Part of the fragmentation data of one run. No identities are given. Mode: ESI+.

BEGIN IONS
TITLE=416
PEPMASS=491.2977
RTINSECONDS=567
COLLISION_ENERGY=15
491.2964 100
164.9333 13
218.8403 12
313.2279 10
166.0624 9
286.8368 9
407.1671 9
470.7838 9
212.8545 8
332.8465 7
466.2037 7
165.1200 7
166.1241 6
357.1798 6
203.0598 6
273.1675 6
330.8519 5
478.5352 5
200.8627 5
359.1035 5
414.1781 5
360.2862 5
END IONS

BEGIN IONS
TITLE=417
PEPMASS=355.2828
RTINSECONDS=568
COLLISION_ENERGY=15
355.2865 100
212.1572 23
315.1765 22
133.1021 18
187.0056 15
297.2729 15
180.0567 13
282.0974 13
337.2524 12
234.0871 10
268.7302 10
143.0810 9
267.0757 9
END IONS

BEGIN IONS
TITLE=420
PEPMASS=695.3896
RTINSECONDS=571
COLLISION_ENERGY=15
637.3096 100
581.2315 83
581.2445 54
337.0262 44
579.8094 42
296.1181 41
671.3864 38
498.7500 34
525.1821 33
594.8110 32
523.2212 32
133.0889 31
378.7417 28
563.3268 28
392.9925 25
185.9788 25
309.1296 25
550.4827 24
356.8161 23
426.3286 22
629.1813 21
693.4595 20
END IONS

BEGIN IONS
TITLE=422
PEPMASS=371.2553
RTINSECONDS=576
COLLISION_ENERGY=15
196.0357 100
172.1116 59
233.1076 59
327.2247 55
275.0167 53
170.0980 46
240.8920 36
270.9572 34
311.2246 34
161.1349 32
312.0668 31
312.1324 31
315.0395 31
327.4025 31
330.2877 31
202.8824 30
185.8735 29
355.0578 27
163.9787 25
197.0415 24
285.7221 24
327.2351 19
END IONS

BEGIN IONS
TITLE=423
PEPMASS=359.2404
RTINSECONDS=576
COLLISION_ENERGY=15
359.2416 100
299.7530 8
146.0947 6
133.0921 5
173.1045 5
200.1089 5
247.0982 5
240.0182 5
165.0105 4
340.3563 4
256.2075 4
236.1176 4
315.1864 4
329.1606 4
119.0870 4
337.7619 3
196.0877 3
289.0934 3
131.0686 2
158.0339 2
260.2059 2
319.1526 2
END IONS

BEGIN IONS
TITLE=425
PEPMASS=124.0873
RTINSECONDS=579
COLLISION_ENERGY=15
124.0864 100
107.0616 27
END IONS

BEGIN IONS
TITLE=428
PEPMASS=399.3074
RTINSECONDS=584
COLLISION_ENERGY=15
283.2661 100
399.3101 64
341.1609 41
334.2573 40
360.1976 31
267.1021 30
310.3182 29
112.8992 26
302.1567 23
162.0271 21
381.3006 21
215.1253 20
263.0399 20
180.9311 19
311.1928 18
254.0600 17
307.1157 17
247.0365 16
312.0975 16
327.8826 15
END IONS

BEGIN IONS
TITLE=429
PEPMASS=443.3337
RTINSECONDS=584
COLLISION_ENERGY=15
443.3311 100
166.0811 38
267.0844 30
116.9935 25
267.0760 21
268.1002 18
267.0971 15
386.1407 14
402.9850 13
184.8937 13
282.1252 13
124.9356 11
242.9279 10
112.9592 9
183.0647 9
239.1243 9
376.7436 8
400.1680 8
186.9136 8
103.9037 8
191.0320 7
317.2037 7
END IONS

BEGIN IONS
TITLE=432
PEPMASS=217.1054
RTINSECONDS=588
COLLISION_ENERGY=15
103.0568 100
187.1043 47
162.0939 40
162.0996 40
155.0615 38
106.0680 34
128.0624 31
138.9878 31
143.0727 28
159.0817 28
160.0414 28
184.1089 26
121.0882 25
121.1583 25
133.9639 25
160.1119 24
143.0845 22
160.0934 22
END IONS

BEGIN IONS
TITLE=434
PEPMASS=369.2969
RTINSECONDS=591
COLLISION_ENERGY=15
369.2960 100
322.0990 10
196.0354 10
363.1204 9
302.8105 8
226.1319 6
136.0221 5
343.3228 5
347.4168 5
188.1221 5
361.0437 4
220.1372 4
328.0799 4
197.0407 4
241.1154 4
132.9888 3
116.0498 3
341.9715 3
147.0809 3
281.1192 3
133.1057 3
145.0672 3
END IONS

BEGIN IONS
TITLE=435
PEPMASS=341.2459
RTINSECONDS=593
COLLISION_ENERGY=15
196.0325 100
184.8865 92
304.2574 81
170.9425 62
216.1508 59
192.1756 54
148.0992 54
172.0329 51
206.1473 46
302.0861 46
313.1564 43
140.0654 41
154.9672 41
209.0450 41
170.9379 24
END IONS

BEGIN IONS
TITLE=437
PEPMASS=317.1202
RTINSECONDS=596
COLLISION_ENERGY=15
317.1242 100
314.3837 42
275.1643 37
103.9242 34
313.9673 34
145.0617 31
186.1385 27
173.1081 25
205.1739 22
260.2021 21
231.0389 21
186.9145 20
255.0211 19
210.1284 16
130.8500 16
151.9610 15
201.8631 15
289.1321 15
END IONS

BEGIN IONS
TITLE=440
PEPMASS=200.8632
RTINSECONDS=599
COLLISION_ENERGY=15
144.0782 100
184.1117 58
117.0564 45
184.0981 39
188.1028 36
116.0653 35
147.1060 32
175.0711 30
149.0866 25
162.1204 25
162.1072 24
195.2356 22
161.1066 21
134.0975 19
END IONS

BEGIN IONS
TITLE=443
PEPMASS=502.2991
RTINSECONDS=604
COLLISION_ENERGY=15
361.7797 100
368.3981 59
448.1923 49
173.8305 39
291.9944 39
432.9335 38
473.1610 38
158.0300 37
400.9204 37
417.1682 35
202.8917 33
355.4387 29
327.0626 28
461.1143 27
293.2995 25
301.2086 25
462.2294 25
158.0081 24
233.0918 24
360.1973 22
288.0929 20
212.0078 19
END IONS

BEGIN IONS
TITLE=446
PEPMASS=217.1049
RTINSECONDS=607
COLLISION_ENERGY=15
168.1273 100
128.0641 82
145.1020 77
133.0644 69
102.0342 61
111.0928 58
217.1033 49
148.0885 46
187.0565 46
160.0829 46
123.0902 38
200.1201 38
202.1137 38
END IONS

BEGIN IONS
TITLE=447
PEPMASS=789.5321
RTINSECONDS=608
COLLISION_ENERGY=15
251.1046 100
789.5374 98
715.4203 80
180.9900 73
348.2035 71
393.9521 71
602.6866 71
587.9832 69
758.2966 61
443.4485 57
383.0610 53
768.3564 53
495.0746 51
538.6709 51
338.8344 49
698.0704 47
549.9546 45
573.8730 45
697.3276 45
659.4508 43
270.8518 39
274.7875 39
END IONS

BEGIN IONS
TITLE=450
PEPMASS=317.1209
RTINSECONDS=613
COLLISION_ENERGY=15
317.1205 100
173.0786 16
220.0894 15
245.2131 15
232.1406 14
279.1420 14
185.0055 13
236.1253 12
144.0833 11
217.1033 11
299.1784 11
170.0966 10
208.1743 10
179.1529 9
END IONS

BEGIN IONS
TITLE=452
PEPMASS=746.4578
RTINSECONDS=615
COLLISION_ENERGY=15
746.4566 100
677.3652 6
716.4603 5
697.1675 5
283.0534 5
533.2727 4
699.7873 4
270.8751 4
734.8447 4
601.3233 4
473.6673 4
716.9553 3
701.1063 3
707.6724 3
740.2611 3
100.9495 3
237.1099 3
406.0146 3
552.0634 3
603.3663 3
611.0605 3
370.7964 3
END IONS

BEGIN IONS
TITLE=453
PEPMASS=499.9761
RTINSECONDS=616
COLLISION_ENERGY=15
158.9660 100
397.9259 62
228.0556 61
184.8896 56
154.9726 51
357.1549 41
335.0032 39
128.9557 34
388.8130 32
456.8943 32
310.7842 31
229.0134 30
333.1887 28
264.9906 27
322.0919 27
327.0661 27
174.0085 27
326.1402 25
156.0848 23
495.6656 23
336.2998 21
374.7292 21
END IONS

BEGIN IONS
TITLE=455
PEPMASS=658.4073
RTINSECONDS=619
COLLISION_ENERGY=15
658.4056 100
628.4069 5
271.0596 3
628.3895 3
623.2689 3
127.9520 2
566.4001 2
275.3242 2
601.7960 2
377.2614 2
114.0651 2
628.4196 2
264.0164 1
352.9660 1
506.6967 1
451.0933 1
628.9085 1
122.9243 1
507.3982 1
568.6964 1
607.1876 1
317.1965 1
END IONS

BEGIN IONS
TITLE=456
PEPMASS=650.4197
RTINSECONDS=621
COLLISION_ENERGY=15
584.3799 100
650.4167 49
606.8900 26
543.0980 23
584.9406 23
607.3851 21
156.0435 21
242.8469 21
335.2512 19
439.1357 18
489.9865 18
497.3773 18
548.8635 18
226.9485 17
582.1852 17
122.9213 17
459.2443 16
216.8397 16
378.9042 15
584.8832 14
328.9574 14
500.0501 14
END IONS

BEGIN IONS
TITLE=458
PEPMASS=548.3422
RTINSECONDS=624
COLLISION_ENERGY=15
548.3437 100
518.3431 29
519.5676 5
409.7026 5
504.3618 5
488.9164 4
466.6669 4
519.4956 4
214.0552 4
471.3387 4
168.8635 4
490.8821 4
317.0727 3
122.9252 3
150.9607 3
359.1716 3
374.0746 3
519.3338 3
176.0021 3
368.8049 3
475.2565 3
298.3454 3
END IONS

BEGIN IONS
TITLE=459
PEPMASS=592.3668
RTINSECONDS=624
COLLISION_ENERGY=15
174.9380 100
510.8818 83
388.0416 76
358.9911 73
368.2428 71
546.2169 71
384.9908 68
527.1819 66
434.9420 61
318.7872 59
249.0466 46
457.3150 46
511.3167 46
464.8369 44
373.8444 41
561.3709 41
364.0341 37
434.8458 37
451.4926 37
269.2463 34
END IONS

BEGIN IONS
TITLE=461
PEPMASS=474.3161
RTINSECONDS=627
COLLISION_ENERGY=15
474.3175 100
303.1415 20
109.1031 17
391.8741 17
142.9422 14
462.0657 13
264.8159 12
289.1252 12
407.1247 12
256.0575 11
295.0924 11
351.1622 10
441.2354 10
375.3984 10
420.4420 9
224.8814 9
422.9817 9
194.9639 9
201.1086 9
287.6888 8
319.6653 8
256.8923 7
END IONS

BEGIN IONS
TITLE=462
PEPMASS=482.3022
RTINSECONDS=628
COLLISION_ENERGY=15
181.1778 100
279.9861 100
409.3127 87
315.1646 82
464.2292 76
441.3027 60
311.2909 58
443.2809 58
442.2923 53
202.8644 51
262.1018 51
144.9299 49
227.1971 49
447.4364 49
391.0913 40
170.9631 37
452.5254 33
END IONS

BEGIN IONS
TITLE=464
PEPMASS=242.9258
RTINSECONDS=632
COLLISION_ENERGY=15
124.0823 100
202.1827 80
230.1261 80
158.0981 75
184.1685 69
196.0885 69
146.1005 66
229.0463 66
146.0714 63
135.0957 58
147.0928 55
148.0854 53
170.0984 53
215.1105 47
187.1247 42
124.0869 41
108.0559 39
202.1266 39
237.8317 39
END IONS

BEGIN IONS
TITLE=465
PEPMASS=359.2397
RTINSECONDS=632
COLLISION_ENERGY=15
359.2376 100
341.0686 10
316.2289 8
264.2181 6
146.0981 6
335.2435 6
102.9529 5
182.0301 4
END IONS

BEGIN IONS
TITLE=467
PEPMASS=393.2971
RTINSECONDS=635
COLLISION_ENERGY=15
393.2985 100
330.8148 12
191.1064 10
367.7290 8
122.9228 7
357.1541 7
354.0576 6
143.1804 5
250.7941 5
293.9803 5
200.8641 4
243.0778 4
323.0448 4
END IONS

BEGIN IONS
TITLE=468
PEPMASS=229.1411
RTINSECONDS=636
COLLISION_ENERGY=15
146.0868 100
191.1292 92
162.1029 75
131.0583 73
214.1582 61
117.0753 56
178.9355 47
190.0952 47
145.0163 42
176.1056 41
229.1376 41
142.0618 39
121.0747 37
160.0857 37
124.0896 35
170.0938 29
172.1124 27
199.0976 27
117.0591 25
129.0475 24
END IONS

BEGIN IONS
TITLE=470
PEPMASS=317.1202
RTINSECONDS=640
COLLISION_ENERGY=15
317.1244 100
187.1383 63
216.1360 53
166.0818 49
142.0511 47
261.1451 45
249.0464 40
209.8362 38
230.1956 34
184.8925 28
259.2052 27
111.0949 23
179.1532 20
245.2184 18
122.9263 18
END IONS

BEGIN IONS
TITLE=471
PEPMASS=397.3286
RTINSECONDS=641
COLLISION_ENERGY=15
141.0178 100
173.0749 91
186.0557 91
357.1439 91
301.2090 71
END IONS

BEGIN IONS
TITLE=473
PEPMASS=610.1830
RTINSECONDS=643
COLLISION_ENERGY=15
355.0706 100
266.9994 68
281.0514 67
221.0846 48
356.0719 43
147.0671 38
357.0692 33
400.9870 30
267.9975 22
356.0659 18
326.9673 16
282.0544 16
299.0637 13
283.0470 12
250.9690 11
149.0447 11
415.0338 11
358.0673 9
268.9919 9
401.9866 9
268.0053 9
385.9545 7
END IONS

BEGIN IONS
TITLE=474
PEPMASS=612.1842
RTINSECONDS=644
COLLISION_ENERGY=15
357.0676 100
355.0681 88
267.0004 82
221.0862 80
268.0009 76
281.0499 75
268.9964 66
282.0540 56
147.0642 39
356.0716 38
356.0604 36
355.0748 35
267.9955 33
147.0682 32
402.9776 25
358.0764 24
403.9773 24
223.0834 23
265.0203 23
222.0871 22
149.0425 22
207.0316 22
END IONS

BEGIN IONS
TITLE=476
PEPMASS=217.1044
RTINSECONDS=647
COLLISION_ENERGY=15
160.0862 100
161.0956 100
176.1221 88
106.0669 87
158.0980 82
143.0729 79
217.1069 52
143.0572 48
201.1009 48
150.1028 45
109.0767 45
149.0835 42
162.9924 42
END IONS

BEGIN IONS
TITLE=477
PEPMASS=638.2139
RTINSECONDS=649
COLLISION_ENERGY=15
553.8596 100
267.0990 69
248.8682 59
174.9373 56
201.8695 54
299.0448 49
317.9100 41
554.8033 41
114.8934 39
266.8405 32
618.4412 32
638.2082 32
276.8717 32
216.8335 31
106.9497 31
507.3604 29
259.1252 27
237.8642 25
226.9477 24
261.9305 24
322.8881 24
327.2106 24
END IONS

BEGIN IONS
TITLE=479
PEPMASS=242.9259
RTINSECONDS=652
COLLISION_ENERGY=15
182.0979 100
186.1230 87
131.0726 45
189.1156 43
212.1474 40
147.0818 35
190.1418 34
170.0728 30
130.0239 29
158.0732 29
144.0787 27
146.0841 27
187.0984 27
148.0837 26
202.1328 26
147.0955 25
209.1751 25
END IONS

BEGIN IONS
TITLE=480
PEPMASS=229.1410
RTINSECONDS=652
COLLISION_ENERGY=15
229.1406 100
144.0787 59
174.1287 54
216.0914 50
136.0737 45
158.0979 41
131.0612 39
215.1307 38
191.0984 33
158.0904 30
174.0777 27
201.1118 27
186.1244 26
187.0665 26
202.1589 26
115.0526 24
134.0732 23
190.0978 23
202.0975 23
END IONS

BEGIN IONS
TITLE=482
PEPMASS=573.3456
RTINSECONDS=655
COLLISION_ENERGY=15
535.1378 100
472.7435 87
374.8482 82
517.6766 82
285.8421 76
349.2760 73
326.8770 64
390.1538 62
232.8099 60
234.9486 56
216.9291 53
260.0738 53
150.9802 51
315.7652 51
444.8236 49
302.0751 47
197.9162 42
232.8995 42
234.8919 42
354.7177 42
216.8397 40
400.3065 40
END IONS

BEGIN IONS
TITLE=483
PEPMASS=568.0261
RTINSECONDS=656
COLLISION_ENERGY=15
549.2449 100
270.8743 95
164.0285 76
431.1849 62
368.1531 59
459.5005 54
281.2629 51
272.9365 43
324.8211 43
338.2832 41
409.8398 41
495.7818 41
END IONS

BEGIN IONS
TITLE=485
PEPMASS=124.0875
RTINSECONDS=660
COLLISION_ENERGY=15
124.0895 100
108.5208 40
107.0582 37
118.0624 25
END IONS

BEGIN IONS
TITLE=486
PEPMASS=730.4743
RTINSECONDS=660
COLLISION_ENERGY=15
695.4371 100
730.4737 70
644.2701 27
438.7050 25
601.5231 22
687.9342 21
701.7280 19
616.0281 15
256.9100 15
603.9868 15
636.9021 15
452.4715 14
216.8334 14
648.3578 13
122.9286 12
193.9703 12
484.2793 12
641.4443 12
156.1108 11
524.5691 11
696.9512 11
390.0937 11
END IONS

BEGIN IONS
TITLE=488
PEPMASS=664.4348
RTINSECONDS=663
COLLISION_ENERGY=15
664.4349 100
646.7311 9
122.9236 8
564.1476 7
621.4143 7
520.4650 6
593.9089 6
106.9523 6
620.9105 6
142.0894 5
287.0593 5
598.8938 5
326.8900 5
450.7528 5
201.8650 5
518.2288 5
533.3986 4
236.0084 4
258.8974 4
486.3185 4
608.1932 4
398.7565 4
END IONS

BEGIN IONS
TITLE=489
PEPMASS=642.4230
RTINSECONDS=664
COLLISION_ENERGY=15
642.4236 100
607.3782 4
599.9025 3
534.4669 3
203.0718 2
394.7887 2
509.9386 2
216.8334 2
227.2048 2
396.7601 2
370.0403 2
638.8561 1
485.0583 1
485.2912 1
594.0068 1
635.8987 1
311.2971 1
360.7751 1
593.0251 1
200.8639 1
499.2117 1
609.1693 1
END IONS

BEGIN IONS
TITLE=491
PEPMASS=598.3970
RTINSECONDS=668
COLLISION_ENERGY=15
258.9024 100
598.4031 84
106.9499 53
230.8761 40
256.1888 37
519.3588 37
175.0335 36
564.3607 36
317.3727 32
324.8961 29
509.2496 29
260.9112 28
227.2014 27
258.8925 27
277.8592 26
260.8217 25
122.9238 24
190.9113 22
200.8669 21
256.8841 21
463.0702 21
185.8898 20
END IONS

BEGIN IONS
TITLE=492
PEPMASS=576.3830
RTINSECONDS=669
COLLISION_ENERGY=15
576.3815 100
558.0878 23
196.0334 20
190.9112 14
376.2014 11
221.0027 9
359.1462 7
463.2552 7
498.2514 7
329.9829 6
532.2531 6
528.2122 6
221.0892 5
248.8738 5
END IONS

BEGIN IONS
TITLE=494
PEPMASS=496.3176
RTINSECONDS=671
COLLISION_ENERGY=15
158.9622 100
318.3867 85
382.7878 85
137.0087 71
139.9185 71
411.8112 68
270.1820 61
144.9854 59
280.1289 54
327.0783 54
151.0241 51
124.9231 49
270.0592 44
455.3098 41
251.1002 39
305.9735 39
END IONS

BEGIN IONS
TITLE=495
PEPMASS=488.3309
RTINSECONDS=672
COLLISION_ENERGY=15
488.3297 100
150.9739 8
333.1548 6
218.9981 6
240.1211 5
365.1541 5
445.2747 5
465.2233 5
418.3609 5
236.1789 5
387.7661 4
227.0919 4
443.3157 4
458.3686 4
441.2603 3
END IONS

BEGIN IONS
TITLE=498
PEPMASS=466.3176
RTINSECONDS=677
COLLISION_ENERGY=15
345.6635 100
149.0955 95
160.0358 91
399.1979 88
251.1097 75
246.1109 71
272.0815 71
112.8926 62
144.9988 62
176.8784 62
405.9138 58
END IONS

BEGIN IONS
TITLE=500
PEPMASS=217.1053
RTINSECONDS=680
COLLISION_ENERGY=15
163.1056 100
145.0850 63
160.0867 63
178.0781 63
199.1054 60
189.1498 56
118.0731 47
129.0626 41
173.1102 37
112.9173 36
202.1290 34
201.1390 31
129.0712 30
109.0110 30
131.0553 29
176.1537 27
110.0746 23
177.1157 23
120.0799 20
END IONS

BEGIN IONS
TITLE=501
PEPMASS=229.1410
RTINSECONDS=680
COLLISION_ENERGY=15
229.1423 100
144.0755 57
182.8916 46
173.0815 41
150.1248 39
202.0653 32
209.2258 32
187.1253 32
175.0858 28
174.1311 23
189.1397 23
132.0650 22
120.0823 20
121.0663 20
END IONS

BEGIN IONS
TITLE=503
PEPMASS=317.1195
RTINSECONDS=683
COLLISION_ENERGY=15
317.1221 100
273.0687 75
275.1834 66
181.9623 49
184.8832 47
154.0647 42
311.1349 42
219.1567 41
201.1088 37
196.2139 36
222.2549 34
223.8830 32
105.0722 28
269.9729 27
272.1137 27
END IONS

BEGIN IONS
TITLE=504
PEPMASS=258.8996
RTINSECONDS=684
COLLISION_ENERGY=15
128.0625 100
131.0749 88
244.1421 83
120.0912 80
177.0973 73
180.1219 73
217.1217 71
243.1222 71
219.1722 66
160.0995 61
135.0820 59
122.0888 46
129.9266 44
210.1007 44
133.0761 41
164.1432 37
168.0618 37
END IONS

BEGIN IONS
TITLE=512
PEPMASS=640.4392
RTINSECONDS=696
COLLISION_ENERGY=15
640.4388 100
283.2629 65
326.8699 25
326.8807 22
309.1260 21
166.0861 19
303.8765 17
150.9751 17
278.0441 16
433.2066 16
584.8160 15
174.9354 14
541.7852 14
217.0813 14
432.4016 14
268.1077 12
106.9512 11
526.8326 11
END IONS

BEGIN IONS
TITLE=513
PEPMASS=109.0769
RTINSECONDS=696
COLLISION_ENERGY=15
108.0794 100
END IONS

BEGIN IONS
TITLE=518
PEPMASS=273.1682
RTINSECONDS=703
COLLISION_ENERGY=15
273.1682 100
200.0730 54
192.0928 26
216.1742 20
217.1360 20
214.1385 17
146.0865 16
270.1311 16
127.8346 15
167.0739 15
148.0234 14
190.1344 12
172.1106 12
174.0760 12
190.1123 12
201.1387 12
END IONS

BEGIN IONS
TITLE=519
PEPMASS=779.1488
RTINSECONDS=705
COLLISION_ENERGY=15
779.1454 100
190.9127 69
608.6575 65
398.1509 63
122.9229 57
576.2623 57
471.8278 55
770.1758 51
775.9001 49
583.8722 46
651.9257 46
645.4243 38
477.3101 36
424.3748 35
648.4954 35
710.7631 35
590.7297 33
406.7592 32
248.8712 30
577.0859 30
584.5074 30
358.9555 27
END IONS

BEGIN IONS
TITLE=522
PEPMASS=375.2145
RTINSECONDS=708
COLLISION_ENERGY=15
182.9980 100
271.9482 94
292.2105 94
302.8752 59
348.2188 59
118.0858 47
END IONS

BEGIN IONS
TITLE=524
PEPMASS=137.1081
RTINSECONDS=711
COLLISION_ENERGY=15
122.0931 100
END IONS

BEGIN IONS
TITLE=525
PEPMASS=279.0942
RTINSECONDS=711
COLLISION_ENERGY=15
201.0469 100
279.0930 80
202.0503 26
120.0826 23
134.1001 18
129.0736 14
140.9825 11
187.1073 9
174.0547 9
202.0801 8
210.1310 8
242.1231 8
171.0336 8
134.0935 7
173.0497 7
277.1752 7
168.0566 6
139.0540 6
238.1305 6
195.0784 5
240.9920 5
END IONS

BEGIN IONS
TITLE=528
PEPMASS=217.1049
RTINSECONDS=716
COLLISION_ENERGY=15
179.1322 100
202.1208 69
122.0824 47
159.0950 43
172.1134 43
160.0898 41
108.0843 40
156.1837 38
177.1397 36
146.0233 34
174.1283 34
185.0954 34
190.1204 33
149.0192 29
178.0974 29
178.1280 28
132.8934 26
END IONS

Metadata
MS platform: Waters SYNAPT G2-S
